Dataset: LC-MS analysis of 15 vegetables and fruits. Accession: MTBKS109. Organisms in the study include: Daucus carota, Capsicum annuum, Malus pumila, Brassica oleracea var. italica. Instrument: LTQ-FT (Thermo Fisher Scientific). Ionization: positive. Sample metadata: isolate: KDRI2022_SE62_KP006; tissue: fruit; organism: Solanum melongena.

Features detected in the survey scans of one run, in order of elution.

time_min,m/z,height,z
78.58,964.822,2.5e4,-
78.58,497.267,2.5e4,2
78.58,615.792,2.1e4,-
78.58,959.689,1.9e4,-
78.58,307.636,1.6e4,-
78.58,912.537,1.4e4,-
78.58,478.075,1.2e4,2
78.64,748.641,2.8e4,-
78.64,836.552,2.5e4,-
78.64,500.273,2.0e4,-
78.64,516.246,2.0e4,-
78.64,506.326,1.9e4,-
78.64,299.650,1.7e4,-
78.64,610.563,1.6e4,-
78.64,974.532,1.5e4,-
78.64,676.604,1.4e4,-
78.64,276.203,1.2e4,-
78.87,345.182,1.1e5,1
78.87,291.195,8.4e4,1
78.87,494.323,3.0e4,-
78.87,327.171,2.3e4,-
78.94,440.277,1.1e5,1
78.94,331.188,2.6e4,-
78.94,381.242,1.5e4,-
79.09,659.380,3.6e4,-
79.09,452.276,1.5e4,-
79.09,328.248,1.3e4,-
79.09,406.167,1.2e4,-
79.15,335.219,1.4e5,-
79.15,605.446,1.1e5,1
79.15,351.193,1.0e5,1
79.15,354.263,7.0e4,1
79.15,661.397,5.5e4,1
79.15,675.350,4.6e4,-
79.15,346.258,4.5e4,1
79.15,587.430,3.7e4,-
79.15,345.227,3.4e4,-
79.15,676.361,3.3e4,-
79.15,625.468,2.7e4,-
79.15,362.253,2.4e4,-
79.15,417.336,2.4e4,-
79.15,383.290,2.3e4,-
79.15,344.282,2.0e4,-
79.15,433.330,1.5e4,-
79.15,967.417,1.4e4,-
79.15,383.184,1.2e4,-
79.23,607.458,1.2e5,1
79.23,677.369,1.1e5,1
79.23,277.216,1.0e5,1
79.23,679.384,5.8e4,-
79.23,589.450,2.8e4,-
79.23,467.336,2.7e4,-
79.23,449.230,2.2e4,-
79.23,189.112,1.4e4,-
79.23,358.295,1.4e4,-
79.23,723.484,1.2e4,-
79.29,672.416,1.2e5,1
79.29,655.390,1.0e5,1
79.29,637.379,4.1e4,1
79.29,663.407,4.1e4,-
79.29,693.343,2.9e4,-
79.29,681.266,2.7e4,1
79.29,681.386,2.4e4,-
79.29,493.338,1.7e4,-
79.29,475.326,1.5e4,-
79.29,783.391,1.4e4,-
79.40,616.346,3.2e4,-
79.40,647.448,3.2e4,-
79.40,955.505,1.2e4,1
79.46,307.190,3.2e4,-
79.46,336.223,1.4e4,-
79.53,342.336,2.7e4,1
79.53,1117.546,2.0e4,-
79.60,499.326,1.1e5,1
79.60,516.353,1.0e5,1
79.60,521.308,3.7e4,-
79.60,370.258,3.6e4,1
79.60,530.367,1.8e4,-
79.66,537.281,5.0e4,-
79.66,358.367,2.9e4,-
79.72,662.318,2.3e4,-
79.72,333.203,2.1e4,-
79.72,471.238,1.7e4,-
79.72,650.324,1.6e4,-
79.81,298.347,8.8e4,1
79.81,343.211,3.3e4,-
79.81,736.478,1.2e4,-
79.81,617.299,1.1e4,-
79.87,297.242,4.8e4,1
79.87,788.506,1.9e4,-
79.87,397.217,1.7e4,-
79.87,1123.565,1.6e4,-
79.87,288.253,1.2e4,-
79.93,337.274,5.5e4,-
79.93,1122.583,2.6e4,-
79.93,888.536,2.2e4,-
79.93,460.281,2.0e4,-
79.93,516.246,1.7e4,-
79.93,538.351,1.5e4,-
79.98,962.574,4.0e4,1
79.98,314.342,2.5e4,-
79.98,279.136,1.3e4,-
80.04,500.271,1.2e4,-
80.04,783.395,1.2e4,-
80.09,343.266,7.3e4,-
80.15,307.190,2.4e4,-
80.19,397.310,9.7e4,1
80.19,435.251,2.9e4,-
80.19,332.279,2.9e4,1
80.24,972.515,1.3e5,1
80.24,809.430,1.2e5,1
80.24,807.416,6.2e4,1
80.24,415.320,4.9e4,1
80.24,723.431,4.2e4,1
80.24,518.324,3.6e4,1
80.24,541.176,1.6e4,-
80.24,379.123,1.5e4,-
80.24,937.486,1.5e4,-
80.24,344.268,1.3e4,-
80.30,374.363,5.7e4,1
80.30,647.304,3.6e4,1
80.30,661.325,1.3e4,-
80.35,499.324,1.3e4,-
80.35,629.299,1.2e4,-
80.45,359.260,3.2e4,-
80.45,629.290,1.1e4,-
80.50,376.287,3.0e4,1
80.50,920.253,2.5e4,1
80.55,641.257,1.3e4,-
80.62,330.263,9.0e4,-
80.62,335.219,4.7e4,1
80.62,679.381,2.8e4,1
80.68,295.226,1.3e5,1
80.68,313.237,3.5e4,-
80.68,417.336,2.1e4,-
80.68,969.572,1.8e4,-
80.68,412.254,1.2e4,-
80.76,529.301,1.1e4,-
80.82,553.277,1.4e5,1
80.82,515.321,1.3e5,1
80.82,537.304,1.1e5,1
80.82,467.276,9.6e4,1
80.82,1051.615,5.3e4,-
80.82,641.462,4.7e4,-
80.82,277.216,4.4e4,1
80.82,367.188,3.8e4,1
80.82,335.257,2.3e4,-
80.82,502.314,2.0e4,-
80.82,261.221,1.8e4,-
80.82,449.264,1.1e4,-
80.89,346.258,1.4e5,1
80.89,623.458,6.3e4,-
80.89,343.255,5.4e4,1
80.89,843.543,4.5e4,-
80.89,352.248,3.6e4,-
80.89,360.276,3.1e4,-
80.89,813.510,2.5e4,-
80.89,546.362,2.4e4,-
80.89,521.347,2.2e4,-
80.89,365.229,2.1e4,-
80.89,329.232,1.3e4,-
80.94,293.211,6.6e4,1
80.94,211.133,6.0e4,-
80.94,229.143,5.4e4,-
80.94,639.445,5.4e4,1
80.94,539.354,2.6e4,-
80.94,523.418,2.4e4,-
80.94,692.509,2.1e4,1
80.94,964.822,2.0e4,-
80.94,520.340,1.7e4,-
80.94,955.508,1.6e4,-
80.99,613.739,1.8e4,-
80.99,739.471,1.2e4,-
81.05,983.611,5.6e4,1
81.11,637.379,1.4e5,1
81.11,313.273,5.3e4,1
81.11,374.217,4.1e4,-
81.11,475.325,2.9e4,-
81.11,1331.770,1.5e4,-
81.11,959.671,1.3e4,-
81.16,725.443,3.2e4,-
81.16,367.685,1.9e4,-
81.16,375.672,1.9e4,-
81.16,686.435,1.8e4,-
81.16,682.349,1.7e4,-
81.16,708.301,1.5e4,-
81.21,1326.808,3.5e4,1
81.21,342.253,1.8e4,-
81.33,390.303,1.1e4,-
81.38,546.320,8.3e4,1
81.38,538.386,2.7e4,-
81.38,437.252,2.2e4,-
81.38,511.288,1.5e4,-
81.49,309.206,8.5e4,1
81.49,291.195,3.6e4,-
81.65,681.404,4.7e4,-
81.65,698.432,4.4e4,-
81.65,703.387,2.0e4,-
81.65,357.299,1.9e4,-
81.73,663.387,1.9e4,-
81.79,553.278,3.6e4,-
81.79,801.403,2.1e4,-
81.79,357.245,1.2e4,-
81.86,537.305,2.8e4,-
81.94,532.348,1.4e5,1
81.94,1004.625,3.4e4,-
81.94,1056.639,2.4e4,-
82.02,558.296,1.1e5,1
82.02,515.321,1.1e5,1
82.02,888.516,4.9e4,-
82.02,675.747,4.6e4,-
82.02,904.486,2.9e4,-
82.02,497.309,2.5e4,-
82.02,598.319,2.3e4,-
82.02,890.511,2.2e4,-
82.02,621.438,1.2e4,-
82.10,542.323,7.9e4,1
82.10,614.736,4.9e4,-
82.10,843.095,4.4e4,-
82.10,750.203,4.4e4,-
82.10,184.073,4.3e4,-
82.10,674.481,4.1e4,-
82.10,547.299,3.8e4,2
82.10,521.277,3.3e4,-
82.10,748.643,3.1e4,-
82.10,671.965,2.9e4,-
82.10,1039.418,2.7e4,-
82.10,104.070,2.5e4,-
82.10,1059.151,2.4e4,-
82.10,520.543,2.1e4,-
82.10,520.111,2.1e4,1
82.10,520.568,2.1e4,-
82.10,520.138,2.0e4,-
82.10,1122.354,2.0e4,-
82.10,562.951,1.9e4,-
82.10,452.239,1.9e4,-
82.10,441.891,1.9e4,-
82.10,520.060,1.6e4,-
82.10,520.673,1.5e4,-
82.10,520.033,1.5e4,-
82.10,676.598,1.4e4,-
82.10,520.620,1.4e4,-
82.10,563.828,1.4e4,-
82.10,520.007,1.1e4,-
82.18,832.627,7.5e4,1
82.18,520.464,5.4e4,1
82.18,520.219,4.1e4,-
82.18,1066.633,3.5e4,-
82.18,539.314,3.1e4,2
82.18,806.967,2.5e4,2
82.18,300.160,2.1e4,-
82.18,959.680,2.1e4,-
82.18,520.596,1.5e4,-
82.18,611.605,1.4e4,-
82.18,520.085,1.3e4,-
82.18,519.981,1.3e4,-
82.25,973.630,5.8e4,-
82.39,870.550,3.2e4,-
82.39,295.190,2.8e4,-
82.47,313.237,7.1e4,1
82.47,295.227,6.1e4,-
82.47,346.258,1.8e4,-
82.63,333.203,1.7e4,-
82.69,975.531,3.0e4,1
82.76,352.248,3.4e4,-
82.76,326.232,2.8e4,-
82.76,331.188,2.0e4,-
82.76,308.222,1.6e4,-
82.84,394.259,5.2e4,1
82.91,309.206,8.1e4,1
82.91,305.211,1.8e4,-
82.91,494.324,1.6e4,-
82.99,291.195,3.1e4,-
82.99,957.518,2.0e4,-
83.06,327.216,6.3e4,1
83.06,683.282,2.5e4,-
83.06,344.242,2.3e4,-
83.06,694.522,2.1e4,1
83.06,357.299,1.3e4,-
83.13,694.531,2.4e4,1
83.13,719.361,2.3e4,-
83.13,703.386,2.0e4,-
83.13,785.408,1.4e4,1
83.13,455.242,1.2e4,-
83.13,439.283,1.2e4,-
83.19,341.250,8.9e4,-
83.19,698.432,4.9e4,1
83.19,275.200,4.8e4,-
83.19,376.288,2.7e4,-
83.19,973.513,1.9e4,-
83.28,684.286,1.3e4,-
83.35,663.413,1.2e5,-
83.35,607.508,1.1e5,1
83.35,678.381,6.2e4,-
83.35,664.335,5.5e4,-
83.35,498.342,5.2e4,-
83.35,621.490,4.9e4,-
83.35,488.326,4.6e4,-
83.35,504.308,3.1e4,-
83.35,481.315,2.6e4,-
83.35,503.298,2.4e4,-
83.35,473.253,2.3e4,-
83.35,635.467,2.3e4,-
83.35,647.440,2.0e4,-
83.43,862.499,1.1e5,1
83.43,519.271,2.8e4,-
83.43,408.182,2.6e4,-
83.43,867.459,1.7e4,-
83.50,335.219,8.3e4,1
83.50,845.471,6.5e4,1
83.50,330.263,3.0e4,-
83.50,328.248,2.7e4,-
83.50,351.193,2.2e4,-
83.50,333.202,1.7e4,-
83.50,323.239,1.3e4,-
83.58,661.374,4.8e4,-
83.58,645.407,3.2e4,-
83.58,381.243,2.1e4,-
83.65,571.435,1.3e5,1
83.65,594.451,1.2e5,1
83.65,829.633,1.1e5,1
83.65,643.362,3.9e4,-
83.65,397.216,2.5e4,-
83.65,259.205,2.0e4,-
83.65,535.412,1.7e4,-
83.65,520.516,1.6e4,-
83.65,847.064,1.4e4,-
83.72,598.316,4.1e4,-
83.72,748.640,3.4e4,-
83.72,520.465,2.0e4,-
83.72,539.309,1.5e4,-
83.72,439.287,1.3e4,-
83.79,747.087,3.3e4,-
83.87,323.222,5.5e4,-
83.87,521.277,1.2e4,-
83.93,305.211,3.4e4,-
83.93,964.822,2.5e4,-
83.93,959.665,1.8e4,-
83.93,340.248,1.5e4,-
83.93,354.265,1.4e4,-
83.99,832.624,4.9e4,1
83.99,776.507,4.0e4,-
84.04,508.340,2.1e4,-
84.04,846.062,2.0e4,-
84.04,615.788,2.0e4,-
84.04,351.253,1.2e4,-
84.10,436.281,6.0e4,-
84.10,1361.874,4.3e4,-
84.10,959.685,1.5e4,-
84.16,313.273,1.3e5,1
84.16,746.497,8.2e4,1
84.16,612.644,4.3e4,-
84.16,962.241,2.3e4,-
84.16,454.172,1.2e4,3
84.16,454.121,1.1e4,-
84.22,423.273,3.7e4,-
84.22,750.200,3.5e4,-
84.22,864.541,1.8e4,-
84.22,476.273,1.5e4,-
84.22,492.246,1.3e4,-
84.28,976.534,2.1e4,-
84.35,1048.572,9.3e4,1
84.42,275.200,1.0e5,-
84.42,675.353,3.0e4,-
84.42,546.357,1.4e4,-
84.42,310.237,1.2e4,-
84.42,957.507,1.1e4,-
84.49,603.425,1.2e5,-
84.49,585.414,3.2e4,-
84.49,334.237,3.0e4,-
84.49,307.227,1.2e4,-
84.57,612.314,7.6e4,1
84.57,605.490,6.9e4,1
84.57,335.257,5.3e4,1
84.57,617.271,1.8e4,-
84.57,658.490,1.5e4,-
84.57,679.415,1.3e4,-
84.64,577.277,1.1e5,1
84.64,633.245,2.3e4,-
84.72,390.303,1.1e4,-
84.80,335.219,2.1e4,-
84.80,631.311,1.6e4,-
84.88,610.300,2.5e4,1
84.88,342.250,1.3e4,-
84.95,480.309,1.1e5,1
84.95,410.289,2.2e4,-
84.95,425.267,1.6e4,-
85.02,369.263,1.8e4,-
85.02,308.221,1.6e4,-
85.02,629.297,1.4e4,-
85.10,497.310,2.9e4,1
85.10,514.337,2.8e4,-
85.10,803.419,2.4e4,1
85.18,331.187,1.2e4,-
85.18,502.371,1.1e4,-
85.26,309.206,3.2e4,-
85.26,326.232,2.1e4,-
85.34,475.296,2.6e4,-
85.34,351.253,1.6e4,-
85.40,291.195,1.9e4,-
